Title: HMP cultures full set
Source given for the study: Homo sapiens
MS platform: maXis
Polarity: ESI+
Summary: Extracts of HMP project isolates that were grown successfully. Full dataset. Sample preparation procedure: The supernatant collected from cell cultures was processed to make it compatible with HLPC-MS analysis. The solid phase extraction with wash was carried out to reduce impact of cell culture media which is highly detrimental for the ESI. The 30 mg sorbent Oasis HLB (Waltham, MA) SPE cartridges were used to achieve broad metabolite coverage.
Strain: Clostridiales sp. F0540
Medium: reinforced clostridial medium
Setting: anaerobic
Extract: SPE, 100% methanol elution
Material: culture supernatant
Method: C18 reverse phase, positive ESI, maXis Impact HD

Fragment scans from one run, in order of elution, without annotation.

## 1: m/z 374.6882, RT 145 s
m/z | Intensität
84.0429 | 13
84.0794 | 13
102.0527 | 13
120.0797 | 15
129.1016 | 11
130.0860 | 13
147.1123 | 14
167.0805 | 77
185.0917 | 36
215.0821 | 10
217.1336 | 19
233.0950 | 38
244.1651 | 100
245.1482 | 12

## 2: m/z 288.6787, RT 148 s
m/z | Intensität
86.0956 | 23
107.0629 | 4
110.0696 | 100
111.0759 | 7
116.0689 | 46
120.0776 | 4
138.0649 | 5
178.1314 | 28
206.1245 | 5
211.1423 | 5
223.1566 | 25
224.1615 | 11
251.1512 | 36
252.1509 | 11

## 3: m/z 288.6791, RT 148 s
m/z | Intensität
86.0949 | 35
95.0593 | 4
110.0700 | 100
111.0743 | 6
116.0691 | 85
117.0736 | 6
161.1107 | 5
178.1324 | 27
179.1360 | 4
206.1265 | 4
223.1543 | 48
224.1576 | 4
251.1518 | 52
252.1525 | 7

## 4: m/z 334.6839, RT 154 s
m/z | Intensität
86.0948 | 29
125.0705 | 7
141.1018 | 12
156.1004 | 10
167.0805 | 9
183.1082 | 5
195.0770 | 6
201.1226 | 100
202.1254 | 5
212.1031 | 47
213.1047 | 10
229.1533 | 42
230.1591 | 6
309.1411 | 6

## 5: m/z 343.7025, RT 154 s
m/z | Intensität
112.0856 | 12
120.0793 | 9
127.0858 | 9
142.0965 | 32
155.0803 | 7
156.0942 | 17
169.1084 | 14
183.1483 | 6
186.1333 | 12
197.1019 | 7
214.1291 | 32
229.1535 | 100
230.1564 | 11
311.1811 | 8

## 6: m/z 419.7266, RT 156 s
m/z | Intensität
86.0948 | 17
120.0795 | 7
133.0594 | 8
155.0815 | 24
183.1468 | 8
213.0863 | 15
217.1345 | 21
230.1125 | 100
231.1154 | 10
245.1285 | 18
252.1328 | 8
337.2230 | 45
365.2157 | 26
399.1966 | 10

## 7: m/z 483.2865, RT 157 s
m/z | Intensität
84.0417 | 7
86.0954 | 33
110.0699 | 7
120.0797 | 18
126.0542 | 6
129.1001 | 6
183.1478 | 14
211.1434 | 18
215.1384 | 100
216.1435 | 12
294.1844 | 7
308.1983 | 10
409.2474 | 5
417.7402 | 6

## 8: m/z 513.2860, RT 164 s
m/z | Intensität
84.0426 | 5
101.0700 | 4
120.0795 | 14
126.0530 | 5
171.1481 | 26
195.1114 | 5
199.1072 | 4
199.1427 | 16
217.1322 | 11
227.1017 | 8
245.1128 | 100
246.1173 | 12
342.1807 | 9
455.2638 | 12

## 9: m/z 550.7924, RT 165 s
m/z | Intensität
86.0951 | 20
116.0673 | 12
120.0792 | 18
136.0753 | 46
155.0806 | 22
213.0861 | 12
217.1318 | 21
230.1116 | 100
231.1114 | 21
235.1433 | 19
245.1277 | 20
263.1396 | 17
337.2230 | 15
365.2189 | 26

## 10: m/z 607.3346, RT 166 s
m/z | Intensität
86.0951 | 10
120.0823 | 5
136.0745 | 18
155.0808 | 16
183.1464 | 10
185.1628 | 9
213.0865 | 9
213.1598 | 13
217.1323 | 9
230.1131 | 100
231.1172 | 12
245.1270 | 9
365.2169 | 9
594.3272 | 10

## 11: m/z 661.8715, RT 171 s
m/z | Intensität
84.0774 | 44
86.0948 | 100
116.0653 | 38
120.0781 | 55
136.0752 | 45
155.0717 | 43
184.1528 | 32
229.1548 | 84
244.1329 | 39
245.1149 | 94
330.1855 | 33
341.1808 | 38
658.3454 | 49
660.3520 | 45

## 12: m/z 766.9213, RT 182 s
m/z | Intensität
169.1329 | 64
199.1089 | 33
217.1328 | 57
245.1058 | 39
310.1402 | 61
342.1854 | 63
344.1832 | 100
345.1844 | 60
381.2142 | 47
409.2049 | 47
455.2636 | 33
508.2771 | 37
583.3243 | 43
607.3393 | 55

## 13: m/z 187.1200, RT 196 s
m/z | Intensität
86.0976 | 8
99.0590 | 9
118.9543 | 6
130.0528 | 6
141.1398 | 7
143.0576 | 9
152.0482 | 12
158.1456 | 9
163.1113 | 13
165.0369 | 5
172.0635 | 5
176.0548 | 12
184.0772 | 7
187.1189 | 100

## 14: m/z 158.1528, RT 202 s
m/z | Intensität
74.9314 | 5
100.9882 | 6
102.0895 | 11
103.0749 | 5
118.0674 | 6
125.0001 | 5
130.0622 | 9
133.0303 | 6
133.9615 | 5
133.9851 | 11
151.9799 | 6
158.1514 | 100

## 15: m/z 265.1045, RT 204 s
m/z | Intensität
81.0687 | 10
86.0984 | 5
109.0453 | 8
139.9550 | 6
142.9987 | 10
156.9946 | 5
169.0793 | 8
189.0668 | 8
195.0970 | 7
220.9458 | 7
234.1375 | 8
250.1311 | 10
258.9136 | 4
265.1028 | 100

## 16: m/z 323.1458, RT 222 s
m/z | Intensität
74.9282 | 5
98.9764 | 7
109.1016 | 6
184.0052 | 6
190.1570 | 7
218.9928 | 7
237.0896 | 6
244.1255 | 7
262.9298 | 10
271.0994 | 6
274.1836 | 6
304.1510 | 7
317.0976 | 23
323.1446 | 100

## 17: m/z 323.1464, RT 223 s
m/z | Intensität
93.0688 | 8
98.9861 | 6
151.9984 | 5
153.0877 | 5
193.0918 | 5
199.9920 | 5
232.9374 | 5
252.1297 | 5
274.9650 | 8
280.0950 | 8
289.1321 | 8
299.0937 | 12
301.0924 | 5
323.1458 | 100

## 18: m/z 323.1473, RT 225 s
m/z | Intensität
151.9794 | 6
153.9884 | 5
169.1369 | 5
202.0162 | 5
205.9760 | 5
235.9784 | 5
251.1257 | 10
269.1978 | 5
280.0506 | 5
303.0845 | 6
304.2058 | 6
321.0931 | 6
321.2557 | 7
323.1460 | 100

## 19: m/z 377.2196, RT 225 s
m/z | Intensität
75.0389 | 9
145.0959 | 6
181.0395 | 6
185.1583 | 6
227.0326 | 7
240.1208 | 8
243.0327 | 7
264.9850 | 7
292.1671 | 9
297.1296 | 6
303.1227 | 13
313.2005 | 6
331.1247 | 9
377.2184 | 100

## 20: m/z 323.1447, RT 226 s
m/z | Intensität
95.0832 | 7
129.0494 | 6
153.1271 | 5
155.0269 | 5
179.0014 | 6
179.1709 | 6
251.1272 | 11
281.1275 | 6
287.9946 | 6
302.0396 | 9
302.9968 | 7
317.0986 | 9
321.0905 | 5
323.1481 | 100

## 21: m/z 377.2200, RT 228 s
m/z | Intensität
116.0718 | 5
139.0733 | 4
152.8968 | 4
162.9614 | 5
206.1063 | 4
245.0282 | 4
262.9884 | 4
280.9103 | 4
298.9131 | 4
303.0973 | 5
314.2065 | 4
322.9723 | 4
331.1155 | 11
377.2195 | 100

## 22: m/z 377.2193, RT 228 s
m/z | Intensität
118.9220 | 12
149.0127 | 10
159.0074 | 9
182.0939 | 10
183.1117 | 10
219.9908 | 12
241.0193 | 9
253.9534 | 12
279.0341 | 12
285.1337 | 9
286.0807 | 10
331.1159 | 32
352.0237 | 10
377.2177 | 100

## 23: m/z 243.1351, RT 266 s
m/z | Intensität
87.0560 | 7
87.0776 | 12
91.0487 | 9
95.0849 | 7
120.0751 | 7
121.0835 | 8
130.0607 | 9
131.0033 | 7
131.0459 | 7
154.0750 | 8
198.9930 | 9
201.9768 | 8
219.9815 | 7
243.1330 | 100

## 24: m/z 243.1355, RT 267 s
m/z | Intensität
111.0771 | 8
123.1079 | 9
126.0535 | 9
143.9995 | 8
190.9678 | 4
197.0129 | 7
197.1227 | 7
203.0231 | 7
210.0069 | 8
217.1355 | 8
224.1335 | 6
234.0078 | 8
243.1352 | 100

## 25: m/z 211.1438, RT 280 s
m/z | Intensität
86.0935 | 14
98.0566 | 11
105.0750 | 6
131.9297 | 4
138.1229 | 7
151.0346 | 3
154.0759 | 4
155.1550 | 4
156.1052 | 3
167.0191 | 4
167.0478 | 4
176.1232 | 6
195.1121 | 4
211.1454 | 100

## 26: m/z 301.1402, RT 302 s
m/z | Intensität
83.0275 | 16
86.0981 | 11
113.0557 | 14
117.9951 | 10
129.0907 | 12
152.0697 | 16
242.0372 | 12
246.9790 | 15
250.0726 | 11
255.8629 | 13
264.9341 | 13
280.0505 | 13
280.9759 | 11
301.1403 | 100

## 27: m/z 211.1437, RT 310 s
m/z | Intensität
84.9587 | 8
86.0944 | 15
98.0538 | 9
109.0267 | 9
114.0886 | 19
137.0768 | 15
143.9976 | 11
146.0899 | 6
154.0732 | 19
155.0748 | 9
156.1502 | 7
158.9863 | 11
204.9944 | 14
211.1461 | 100

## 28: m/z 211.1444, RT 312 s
m/z | Intensität
84.9565 | 7
86.0964 | 30
98.0598 | 10
99.0611 | 9
114.0884 | 17
123.1225 | 7
149.0136 | 6
154.0730 | 12
158.9976 | 8
175.1129 | 7
183.1461 | 7
186.9901 | 10
190.0884 | 8
211.1409 | 100

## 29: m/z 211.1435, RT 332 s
m/z | Intensität
84.0424 | 4
84.9584 | 5
86.0938 | 22
98.0624 | 8
99.0626 | 4
154.0737 | 18
155.1472 | 5
167.1075 | 4
167.1517 | 5
177.0004 | 9
183.1473 | 13
184.1479 | 6
185.0654 | 6
211.1454 | 100

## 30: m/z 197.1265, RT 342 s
m/z | Intensität
74.9228 | 4
121.0197 | 6
122.0546 | 4
125.1164 | 3
148.9606 | 3
154.0768 | 6
169.1354 | 18
170.1353 | 4
173.0797 | 16
197.1276 | 100

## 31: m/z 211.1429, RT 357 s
m/z | Intensität
86.0951 | 15
95.0455 | 7
98.0584 | 18
100.9919 | 9
114.0864 | 10
146.9735 | 9
151.9729 | 10
153.0682 | 8
155.1496 | 14
168.9540 | 9
170.1803 | 8
184.1527 | 7
194.9925 | 9
211.1414 | 100

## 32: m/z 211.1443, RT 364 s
m/z | Intensität
86.0920 | 8
98.0602 | 7
114.0556 | 8
114.0897 | 30
125.0708 | 14
150.9506 | 6
153.0650 | 7
154.0974 | 8
168.1566 | 10
177.1032 | 8
183.1420 | 7
190.9158 | 10
194.0652 | 16
211.1473 | 100

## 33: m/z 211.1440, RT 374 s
m/z | Intensität
81.0291 | 6
84.9618 | 4
114.0902 | 7
138.0611 | 6
138.1261 | 7
149.0702 | 5
154.0763 | 10
167.0804 | 4
183.1514 | 10
185.1650 | 3
190.9830 | 5
191.0709 | 2
211.1462 | 100

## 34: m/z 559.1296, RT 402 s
m/z | Intensität
177.0905 | 3
211.0095 | 4
225.0582 | 5
227.0426 | 3
287.0038 | 3
300.0564 | 3
301.2031 | 4
357.0625 | 10
358.0641 | 3
366.9751 | 4
373.0965 | 8
374.0992 | 5
554.1101 | 3
559.1271 | 100

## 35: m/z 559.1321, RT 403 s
m/z | Intensität
80.9442 | 3
225.0496 | 4
227.0423 | 3
244.1279 | 2
260.9443 | 2
301.0762 | 2
301.2114 | 6
357.0799 | 3
357.1277 | 2
358.0734 | 5
373.1012 | 5
374.1077 | 4
391.2508 | 3
559.1304 | 100

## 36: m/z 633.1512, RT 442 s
m/z | Intensität
189.0001 | 2
224.0409 | 2
227.1184 | 3
228.0469 | 2
250.9926 | 2
252.9762 | 3
287.0052 | 3
318.9734 | 2
355.0804 | 4
357.0658 | 8
358.0582 | 2
373.0937 | 4
430.0891 | 2
633.1534 | 100

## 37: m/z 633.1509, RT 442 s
m/z | Intensität
146.9860 | 2
223.0560 | 2
228.0287 | 2
298.0846 | 2
300.0670 | 3
355.0744 | 5
357.0601 | 3
359.0569 | 2
372.1042 | 2
373.1011 | 5
431.0830 | 2
534.7809 | 2
630.2634 | 2
633.1516 | 100

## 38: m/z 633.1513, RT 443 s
m/z | Intensität
118.9723 | 3
157.9927 | 4
160.1301 | 3
238.1321 | 3
256.0708 | 5
267.0096 | 4
270.9742 | 4
286.0099 | 6
311.0331 | 4
355.0797 | 4
371.1058 | 4
418.7025 | 5
521.6262 | 4
633.1512 | 100

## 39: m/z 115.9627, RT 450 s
m/z | Intensität
74.9354 | 35
92.9450 | 47
101.9587 | 12
102.9448 | 15
115.9647 | 100

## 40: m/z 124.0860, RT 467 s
m/z | Intensität
106.0633 | 10
107.0561 | 9
108.0785 | 13
124.0848 | 100

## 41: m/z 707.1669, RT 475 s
m/z | Intensität
149.0407 | 2
223.0589 | 2
225.0492 | 4
297.0879 | 2
301.0692 | 3
357.0675 | 4
359.0302 | 2
361.0367 | 2
371.1001 | 4
372.0977 | 4
373.0942 | 4
375.0853 | 2
429.0879 | 2
707.1688 | 100

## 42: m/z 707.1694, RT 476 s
m/z | Intensität
149.0433 | 3
223.0598 | 3
227.0370 | 3
299.0597 | 3
300.0548 | 3
356.0694 | 4
357.0724 | 2
371.1031 | 3
373.1028 | 7
429.0867 | 2
445.1131 | 2
447.1212 | 3
451.2728 | 2
707.1716 | 100

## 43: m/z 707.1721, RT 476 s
m/z | Intensität
91.0603 | 5
222.0868 | 6
267.9989 | 5
268.9746 | 5
283.0530 | 5
299.0600 | 11
355.0685 | 10
356.0677 | 4
357.0590 | 5
372.0938 | 5
373.1006 | 9
431.0886 | 5
476.6795 | 4
707.1663 | 100

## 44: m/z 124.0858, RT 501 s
m/z | Intensität
106.0756 | 4
124.0865 | 100

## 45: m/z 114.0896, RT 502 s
m/z | Intensität
74.9355 | 12
97.0619 | 5
99.0068 | 15
102.9627 | 8
114.0901 | 100

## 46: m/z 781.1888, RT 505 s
m/z | Intensität
168.0501 | 3
223.0629 | 4
225.0439 | 8
285.0087 | 4
299.0648 | 10
300.0633 | 5
355.0681 | 5
356.0667 | 5
371.1042 | 8
372.0997 | 9
373.0967 | 4
445.1171 | 3
504.1058 | 3
781.1871 | 100

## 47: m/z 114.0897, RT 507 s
m/z | Intensität
80.9941 | 6
89.9997 | 14
92.9379 | 7
96.0805 | 10
99.0062 | 25
108.0034 | 11
109.0128 | 7
114.0899 | 100

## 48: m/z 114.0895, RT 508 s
m/z | Intensität
74.9344 | 4
99.0049 | 6
100.0037 | 19
102.0047 | 7
108.0080 | 15
111.0096 | 3
114.0908 | 100

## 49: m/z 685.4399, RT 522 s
m/z | Intensität
80.9466 | 6
185.8522 | 4
191.9004 | 4
192.9686 | 4
251.9221 | 4
268.8285 | 4
354.8041 | 3
404.3596 | 4
500.7405 | 3
504.9615 | 3
519.9116 | 3
622.3625 | 4
683.8856 | 3
685.4418 | 100

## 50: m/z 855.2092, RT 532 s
m/z | Intensität
226.0482 | 12
285.0115 | 14
297.0800 | 10
299.0634 | 19
301.0662 | 11
355.0760 | 24
356.0658 | 18
357.0693 | 12
359.0255 | 12
371.0954 | 34
372.0958 | 19
373.0967 | 24
445.1195 | 14
855.2071 | 100

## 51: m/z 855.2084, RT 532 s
m/z | Intensität
223.0649 | 10
225.0444 | 12
285.0121 | 17
299.0648 | 20
355.0708 | 12
356.0687 | 15
357.0722 | 10
371.0967 | 17
372.0994 | 11
373.1056 | 13
445.1220 | 8
446.1207 | 8
447.1226 | 13
855.2069 | 100

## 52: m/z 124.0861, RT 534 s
m/z | Intensität
123.0779 | 18
123.9615 | 14
124.0379 | 6
124.0855 | 100

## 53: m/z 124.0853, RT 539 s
m/z | Intensität
108.0832 | 4
124.0854 | 100

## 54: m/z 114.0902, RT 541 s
m/z | Intensität
74.9314 | 11
97.0623 | 13
108.0054 | 10
114.0904 | 100

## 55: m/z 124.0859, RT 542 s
m/z | Intensität
83.0610 | 9
105.9529 | 4
124.0848 | 100

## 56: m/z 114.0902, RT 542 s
m/z | Intensität
74.9338 | 5
99.0063 | 6
108.0132 | 12
114.0900 | 100

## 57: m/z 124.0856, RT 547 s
m/z | Intensität
83.0620 | 6
96.0877 | 8
116.9706 | 6
124.0867 | 100

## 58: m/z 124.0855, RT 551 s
m/z | Intensität
106.0690 | 5
124.0870 | 100

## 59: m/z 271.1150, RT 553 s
m/z | Intensität
83.0833 | 9
97.0999 | 8
112.0753 | 7
191.9034 | 5
211.1412 | 7
231.1143 | 9
254.2455 | 23
271.1155 | 100

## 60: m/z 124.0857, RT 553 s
m/z | Intensität
81.0702 | 5
83.0560 | 7
84.0207 | 3
124.0857 | 100

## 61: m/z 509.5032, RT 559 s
m/z | Intensität
113.0581 | 7
252.8800 | 11
253.2634 | 34
254.2492 | 94
255.2508 | 30
271.2727 | 57
272.2813 | 33
281.2936 | 45
282.2784 | 100
283.2943 | 11
299.3052 | 92
491.4876 | 10
506.4844 | 8
509.4975 | 64

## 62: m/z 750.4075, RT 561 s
m/z | Intensität
219.0928 | 9
331.1429 | 4
471.1477 | 3
693.3486 | 11
694.3442 | 4
695.3439 | 4
696.3491 | 3
709.3798 | 100
710.3810 | 50
711.3806 | 53
712.3823 | 14
713.3807 | 4

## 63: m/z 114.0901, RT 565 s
m/z | Intensität
74.9341 | 3
79.0521 | 6
99.0035 | 10
114.0907 | 100

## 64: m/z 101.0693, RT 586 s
m/z | Intensität
88.5033 | 12
98.0078 | 15
101.0695 | 100

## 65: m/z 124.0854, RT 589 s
m/z | Intensität
83.0584 | 3
124.0853 | 100

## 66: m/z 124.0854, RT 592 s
m/z | Intensität
84.0662 | 5
100.9456 | 2
124.0851 | 100

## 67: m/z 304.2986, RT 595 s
m/z | Intensität
90.9243 | 4
91.0526 | 35
159.0231 | 9
162.9875 | 4
173.1084 | 5
187.0208 | 4
191.8656 | 5
194.1416 | 3
195.8864 | 6
212.2437 | 6
213.2361 | 5
242.1524 | 5
302.3020 | 13
304.3022 | 100

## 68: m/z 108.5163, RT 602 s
m/z | Intensität
82.9970 | 8
86.0059 | 7
87.0023 | 55
88.0037 | 32
93.0222 | 7
95.0098 | 10
96.0075 | 37
97.0089 | 100
98.0117 | 9
100.0138 | 12
104.0350 | 8
104.9930 | 9
105.0144 | 16
106.0134 | 78

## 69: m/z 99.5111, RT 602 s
m/z | Intensität
82.8970 | 4
88.0024 | 19
89.0003 | 3
96.0086 | 3
97.0082 | 100
98.0061 | 16

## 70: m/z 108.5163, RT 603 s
m/z | Intensität
77.9989 | 4
86.0059 | 14
87.0027 | 84
88.0032 | 6
95.0101 | 10
95.9859 | 3
96.0084 | 100
97.0080 | 27
98.0107 | 9
99.9471 | 3
102.0607 | 3
104.0201 | 4
105.0128 | 17
106.0122 | 16

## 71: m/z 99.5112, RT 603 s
m/z | Intensität
78.0007 | 5
87.0031 | 24
88.0036 | 38
89.0017 | 11
96.0084 | 34
97.0086 | 100
98.0057 | 18

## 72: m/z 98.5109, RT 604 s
m/z | Intensität
77.9976 | 8
86.0056 | 5
87.0028 | 100
88.0021 | 9
90.9469 | 8
96.0080 | 96
97.0084 | 24

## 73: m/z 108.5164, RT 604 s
m/z | Intensität
76.9989 | 4
86.0050 | 5
87.0029 | 100
88.0038 | 5
95.0099 | 10
96.0082 | 76
105.0134 | 9

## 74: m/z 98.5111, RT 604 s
m/z | Intensität
77.9973 | 6
87.0031 | 81
95.0100 | 6
96.0086 | 100
97.0088 | 9

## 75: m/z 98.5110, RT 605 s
m/z | Intensität
77.9972 | 5
87.0029 | 100
88.0055 | 5
90.9476 | 3
96.0085 | 94
97.0074 | 6

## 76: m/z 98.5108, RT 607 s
m/z | Intensität
77.9969 | 8
86.0049 | 4
87.0026 | 87
88.0042 | 3
95.0097 | 7
96.0079 | 100
97.0076 | 9

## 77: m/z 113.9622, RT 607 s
m/z | Intensität
90.9460 | 100
100.9420 | 17
108.9571 | 32
113.9616 | 86

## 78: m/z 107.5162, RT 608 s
m/z | Intensität
77.0021 | 14
77.9976 | 10
84.0128 | 23
86.0054 | 56
87.0032 | 48
88.9191 | 9
89.9407 | 12
93.0196 | 9
95.0110 | 100
95.0329 | 10
96.0075 | 67
97.0053 | 13
98.9736 | 10
102.0250 | 15

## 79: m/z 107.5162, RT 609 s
m/z | Intensität
79.9346 | 9
86.0058 | 100
87.0037 | 35
88.9416 | 10
90.9445 | 8
93.0200 | 29
95.0109 | 62
95.0293 | 9
96.0012 | 16
96.1209 | 8
99.9462 | 6
102.0260 | 10
104.0206 | 18

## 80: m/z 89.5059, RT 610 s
m/z | Intensität
77.9977 | 11
86.0048 | 13
87.0029 | 100

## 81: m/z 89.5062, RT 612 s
m/z | Intensität
77.9977 | 5
87.0027 | 100

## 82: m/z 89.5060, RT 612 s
m/z | Intensität
77.9969 | 3
86.0062 | 12
87.0024 | 100

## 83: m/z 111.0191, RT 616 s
m/z | Intensität
77.9958 | 4
87.0024 | 100
88.0041 | 4
89.0052 | 5
90.9447 | 4
96.0082 | 97
97.0082 | 23
97.0291 | 3
99.0126 | 23
99.9441 | 4
105.0147 | 9
106.0128 | 7
107.0128 | 11
109.0170 | 5

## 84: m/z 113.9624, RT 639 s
m/z | Intensität
74.9368 | 7
90.9438 | 22
96.0772 | 9
100.9404 | 10
108.9540 | 13
110.9547 | 4
113.9640 | 100

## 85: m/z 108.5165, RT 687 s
m/z | Intensität
77.9900 | 11
87.0017 | 42
96.0088 | 100
98.0039 | 10
99.9445 | 18
105.0096 | 11

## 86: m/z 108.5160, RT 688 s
m/z | Intensität
77.9933 | 22
82.9911 | 22
86.0070 | 35
87.0029 | 100
90.0530 | 31
95.0102 | 91
96.0093 | 100
98.9656 | 10

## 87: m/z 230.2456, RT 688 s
m/z | Intensität
125.0711 | 15
160.9785 | 11
181.0998 | 21
181.9438 | 7
190.1047 | 11
197.1260 | 12
198.0197 | 17
202.0627 | 12
206.0172 | 7
210.7674 | 6
212.0637 | 6
218.9970 | 11
230.2480 | 100

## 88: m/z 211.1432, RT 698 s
m/z | Intensität
86.0957 | 12
98.0583 | 8
114.0884 | 2
127.9340 | 4
131.0034 | 4
135.0791 | 4
154.0722 | 13
168.1547 | 3
172.9570 | 2
183.1442 | 9
186.9172 | 3
192.1007 | 4
211.1458 | 100

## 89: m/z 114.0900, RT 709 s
m/z | Intensität
79.0554 | 13
114.0921 | 100

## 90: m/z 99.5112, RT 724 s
m/z | Intensität
78.9963 | 11
88.0025 | 21
96.0080 | 11
97.0093 | 100
98.0039 | 16

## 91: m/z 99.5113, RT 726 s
m/z | Intensität
80.0031 | 23
88.0044 | 34
88.9991 | 16
93.9556 | 13
96.0082 | 17
97.0080 | 100
98.0075 | 16
